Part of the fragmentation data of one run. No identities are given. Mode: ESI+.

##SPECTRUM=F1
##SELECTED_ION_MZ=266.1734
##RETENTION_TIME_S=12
"m/z","I(rel)"
"59.0498","2"
"88.1139","1"
"97.0658","1"
"98.9827","2"
"101.0590","1"
"104.9922","1"
"107.9657","2"
"115.0758","1"
"121.0250","2"
"122.0304","1"
"123.0796","1"
"149.0222","26"
"150.0254","28"
"164.9514","3"
"165.0038","3"
"181.0137","1"
"182.9650","4"
"183.0152","1"
"183.0693","1"
"192.0728","1"
"192.9594","5"
"205.0864","1"
"206.0906","5"
"224.1395","2"
"225.0048","1"
"231.0787","1"
"231.1570","1"
"248.2023","1"
"249.1703","2"
"249.1838","1"
"249.1911","1"
"249.2328","1"
"266.1713","100"

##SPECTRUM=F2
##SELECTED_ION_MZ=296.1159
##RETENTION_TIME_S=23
"m/z","I(rel)"
"86.0980","2"
"96.9199","13"
"98.9176","8"
"104.1071","11"
"112.8960","12"
"114.8928","100"
"116.8904","82"
"120.9632","2"
"136.9391","12"
"137.9445","4"
"138.9366","16"
"149.0223","4"
"156.0432","5"
"184.0181","5"
"196.8980","2"
"213.9725","3"
"214.0536","2"
"214.8330","7"
"214.9662","5"
"219.9460","2"
"236.8806","6"
"236.9895","15"
"238.0471","2"
"238.8788","14"

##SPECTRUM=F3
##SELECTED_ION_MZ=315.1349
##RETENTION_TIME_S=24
"m/z","I(rel)"
"98.9191","2"
"112.8943","11"
"114.8912","21"
"116.8905","13"
"118.8858","3"
"135.0020","3"
"136.9391","6"
"150.9525","3"
"150.9759","100"
"151.9511","19"
"151.9767","6"
"172.8488","5"
"174.8467","3"
"176.0628","2"
"183.0044","2"
"227.1215","4"
"232.9804","3"
"233.0017","2"
"233.0522","6"
"233.0752","3"
"233.1170","3"
"274.9321","27"
"297.1783","4"
"315.1303","28"

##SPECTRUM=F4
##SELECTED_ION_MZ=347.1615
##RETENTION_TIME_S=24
"m/z","I(rel)"
"100.9158","3"
"112.8956","8"
"114.8927","12"
"122.9637","3"
"136.9388","14"
"150.9733","2"
"151.9497","7"
"166.9492","100"
"167.9661","6"
"182.9645","3"
"191.9769","3"
"207.9900","4"
"208.0177","4"
"218.9404","9"
"234.9152","3"
"248.7807","4"
"248.9541","5"
"249.0296","3"
"249.0521","6"
"249.9389","4"
"264.9241","13"
"265.0299","9"
"265.0641","3"
"265.0782","3"
"272.8308","3"
"287.9523","3"
"315.1322","5"

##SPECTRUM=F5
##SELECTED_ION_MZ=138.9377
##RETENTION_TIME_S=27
"m/z","I(rel)"
"83.0500","2"
"94.9299","16"
"138.9383","100"

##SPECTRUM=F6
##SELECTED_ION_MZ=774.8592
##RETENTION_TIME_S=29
"m/z","I(rel)"
"136.9389","32"
"176.8744","17"
"218.9464","20"
"234.9159","13"
"236.9213","14"
"300.9460","27"
"316.9189","99"
"324.9045","13"
"332.8037","11"
"332.8922","14"
"398.9212","16"
"414.8994","37"
"415.0407","15"
"415.1480","24"
"480.8483","17"
"480.9225","40"
"496.9018","38"
"497.0956","18"
"497.1617","18"
"512.8712","14"
"513.2041","17"
"578.8206","32"
"578.9037","52"
"594.1321","10"
"594.8790","64"
"595.1385","15"
"676.8055","38"
"676.8769","28"
"677.0114","12"
"677.0964","24"
"677.1308","15"
"714.7261","11"
"715.0767","18"
"730.7318","11"
"744.7886","11"
"774.8571","100"

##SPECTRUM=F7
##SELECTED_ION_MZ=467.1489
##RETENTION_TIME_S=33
"m/z","I(rel)"
"112.8979","3"
"114.8943","3"
"135.0776","9"
"138.9379","7"
"144.9309","6"
"160.8999","7"
"303.1329","6"
"308.9331","4"
"319.1595","1"
"324.9200","6"
"385.1607","2"
"394.0976","13"
"409.1307","7"
"409.1664","5"
"414.2996","3"
"450.1364","5"
"450.1512","7"
"467.1467","100"

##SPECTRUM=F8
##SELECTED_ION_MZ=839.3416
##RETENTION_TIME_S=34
"m/z","I(rel)"
"425.1356","26"
"453.1674","100"
"839.3394","11"

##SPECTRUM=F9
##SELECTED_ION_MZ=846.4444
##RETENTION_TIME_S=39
"m/z","I(rel)"
"119.0849","13"
"135.0795","3"
"281.1381","6"
"415.2124","100"
"432.2390","53"
"846.4463","21"

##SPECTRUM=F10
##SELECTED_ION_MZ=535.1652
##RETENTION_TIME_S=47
"m/z","I(rel)"
"437.1951","10"
"453.1690","100"
"475.1516","16"
"475.2975","3"
"535.1672","32"

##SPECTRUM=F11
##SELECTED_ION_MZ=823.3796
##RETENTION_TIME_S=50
"m/z","I(rel)"
"409.1749","18"
"437.1936","100"
"823.3796","47"

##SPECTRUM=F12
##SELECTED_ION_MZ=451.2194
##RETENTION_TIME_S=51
"m/z","I(rel)"
"117.0102","6"
"147.0182","5"
"165.0312","10"
"175.0154","22"
"231.0772","6"
"275.0684","6"
"313.1187","5"
"317.1345","5"
"321.0305","6"
"331.1310","76"
"337.1174","26"
"339.0375","18"
"377.0906","39"
"387.1941","26"
"391.1682","28"
"394.0984","5"
"395.1029","100"
"410.1813","9"
"433.1549","38"
"434.1795","13"

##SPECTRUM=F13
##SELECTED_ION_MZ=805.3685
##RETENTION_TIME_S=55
"m/z","I(rel)"
"391.1656","11"
"407.1836","5"
"437.1944","100"
"805.3735","31"

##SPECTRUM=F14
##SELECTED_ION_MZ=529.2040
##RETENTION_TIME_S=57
"m/z","I(rel)"
"409.1770","22"
"473.1467","100"
"529.2100","51"

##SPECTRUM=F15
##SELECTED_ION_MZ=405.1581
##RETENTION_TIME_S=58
"m/z","I(rel)"
"57.0697","4"
"119.0261","5"
"133.0634","2"
"175.0148","26"
"227.0492","7"
"231.0750","4"
"261.1087","7"
"293.0319","33"
"337.1725","2"
"345.2230","3"
"349.0956","100"
"349.1270","3"
"388.1820","2"
"388.2571","4"
"405.1606","77"

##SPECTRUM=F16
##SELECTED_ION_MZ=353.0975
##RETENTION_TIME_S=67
"m/z","I(rel)"
"67.0522","1"
"74.0993","4"
"98.0967","1"
"123.0818","2"
"133.1029","4"
"147.0809","1"
"189.1605","2"
"205.1582","3"
"232.9182","3"
"251.1610","4"
"265.1691","4"
"271.1653","8"
"279.0904","4"
"279.1003","1"
"281.1335","4"
"293.2155","1"
"293.2457","7"
"321.2419","27"
"335.2529","7"
"335.2868","7"
"336.2811","4"
"353.0990","100"

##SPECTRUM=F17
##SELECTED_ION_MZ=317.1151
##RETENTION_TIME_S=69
"m/z","I(rel)"
"69.0753","1"
"71.0867","1"
"81.0759","1"
"83.0897","1"
"95.0836","1"
"98.9755","2"
"109.1008","1"
"111.1149","1"
"123.1133","1"
"124.1179","1"
"150.1342","1"
"152.1512","1"
"156.1458","1"
"176.1520","1"
"196.9503","1"
"214.9599","2"
"246.2279","3"
"256.9619","18"
"264.2391","7"
"274.9748","4"
"281.2623","2"
"282.2505","20"
"299.2010","3"
"300.2630","12"
"317.1146","100"

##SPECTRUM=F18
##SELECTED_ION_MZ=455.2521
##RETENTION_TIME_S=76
"m/z","I(rel)"
"59.0624","39"
"59.0731","6"
"59.0826","5"
"105.0709","6"
"119.0846","69"
"173.1361","4"
"283.1756","5"
"284.1793","7"
"297.1834","19"
"365.3145","3"
"366.3244","100"
"376.8783","18"
"384.3359","66"
"395.1655","8"
"395.2173","11"
"395.2496","3"
"397.2161","3"
"402.3433","32"
"420.3553","16"
"423.2685","3"
"438.3465","14"

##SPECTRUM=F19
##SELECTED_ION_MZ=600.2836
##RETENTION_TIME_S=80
"m/z","I(rel)"
"86.0979","3"
"88.1132","2"
"89.0576","2"
"104.1060","7"
"146.9802","5"
"263.0560","2"
"479.1791","2"
"483.2484","46"
"542.3223","77"
"570.2952","3"
"582.2886","2"
"583.4417","5"
"600.2802","100"

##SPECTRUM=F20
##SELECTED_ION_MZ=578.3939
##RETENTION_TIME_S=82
"m/z","I(rel)"
"184.0734","15"
"395.1039","3"
"451.1648","4"
"502.3289","7"
"520.3419","100"
"561.2787","2"
"578.3908","11"

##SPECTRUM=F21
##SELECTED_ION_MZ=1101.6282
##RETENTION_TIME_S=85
"m/z","I(rel)"
"104.1065","1"
"499.2207","2"
"523.2233","3"
"542.3248","1"
"558.2959","14"
"582.2974","15"
"1101.6328","100"

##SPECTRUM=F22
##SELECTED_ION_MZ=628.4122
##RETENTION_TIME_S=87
"m/z","I(rel)"
"104.1070","4"
"133.0862","2"
"184.0720","15"
"483.2513","3"
"484.2472","7"
"543.3257","18"
"568.3740","14"
"570.3571","100"
"628.4173","23"

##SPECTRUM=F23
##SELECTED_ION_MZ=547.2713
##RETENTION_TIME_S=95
"m/z","I(rel)"
"59.0630","4"
"104.1068","17"
"105.1102","7"
"119.0844","41"
"124.9995","6"
"177.1128","4"
"184.0724","100"
"185.0745","30"
"293.1813","5"
"403.2353","3"
"459.2528","4"
"487.2221","10"
"487.2837","3"
"488.2304","11"
"488.2928","3"
"529.3466","37"
"545.5717","5"
"547.2670","57"

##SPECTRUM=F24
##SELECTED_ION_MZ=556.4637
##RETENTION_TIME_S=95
"m/z","I(rel)"
"89.0598","13"
"133.0851","31"
"177.1114","17"
"221.1372","4"
"265.1639","3"
"283.1747","4"
"327.2002","5"
"371.2283","100"
"539.4172","15"

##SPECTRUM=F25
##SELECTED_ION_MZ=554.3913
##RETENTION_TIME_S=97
"m/z","I(rel)"
"104.1066","4"
"184.0724","21"
"478.3294","7"
"496.3406","100"
"554.3925","11"

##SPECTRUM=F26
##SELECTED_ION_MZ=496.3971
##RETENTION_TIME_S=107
"m/z","I(rel)"
"86.0974","5"
"104.1079","24"
"124.9996","6"
"166.0625","2"
"184.0736","100"
"258.1106","3"
"313.2745","7"
"419.2565","2"
"478.3315","36"
"494.7490","3"

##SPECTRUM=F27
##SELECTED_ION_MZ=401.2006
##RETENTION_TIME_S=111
"m/z","I(rel)"
"85.0296","2"
"88.1160","1"
"119.0910","1"
"281.1797","13"
"281.2062","1"
"299.1921","6"
"306.2914","2"
"317.1971","1"
"319.1943","3"
"341.0956","5"
"341.1101","1"
"341.1842","7"
"342.2725","3"
"343.1941","10"
"359.1843","2"
"401.1989","100"

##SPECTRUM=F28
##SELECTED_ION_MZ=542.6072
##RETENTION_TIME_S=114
"m/z","I(rel)"
"104.1067","28"
"124.9993","7"
"146.9759","4"
"162.9484","3"
"184.0727","56"
"215.1213","3"
"220.1682","3"
"240.0983","3"
"283.2679","3"
"325.2122","4"
"327.2924","7"
"337.2791","7"
"457.1993","7"
"483.1971","24"
"483.2506","100"
"487.1633","44"
"504.3500","7"
"505.2773","9"
"505.3424","2"
"506.3549","7"
"525.3043","2"

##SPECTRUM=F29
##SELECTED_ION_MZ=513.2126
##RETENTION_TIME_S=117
"m/z","I(rel)"
"184.0731","4"
"186.0789","3"
"457.1517","100"
"495.3534","3"
"513.2144","32"

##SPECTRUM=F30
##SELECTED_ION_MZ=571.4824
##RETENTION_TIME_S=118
"m/z","I(rel)"
"89.0603","18"
"90.0641","3"
"133.0854","39"
"134.0887","11"
"177.1119","20"
"178.1147","8"
"221.1378","4"
"222.1412","3"
"283.1758","4"
"284.1797","3"
"327.2027","4"
"328.2054","5"
"371.2288","80"
"372.2323","100"
"512.2855","2"
"554.4372","23"

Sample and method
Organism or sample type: Ovis aries
Study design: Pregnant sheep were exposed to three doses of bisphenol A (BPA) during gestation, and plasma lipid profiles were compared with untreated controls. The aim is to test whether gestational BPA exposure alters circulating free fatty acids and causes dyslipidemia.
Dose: medium
Material: plasma
Treatment: gestational BPA
Title: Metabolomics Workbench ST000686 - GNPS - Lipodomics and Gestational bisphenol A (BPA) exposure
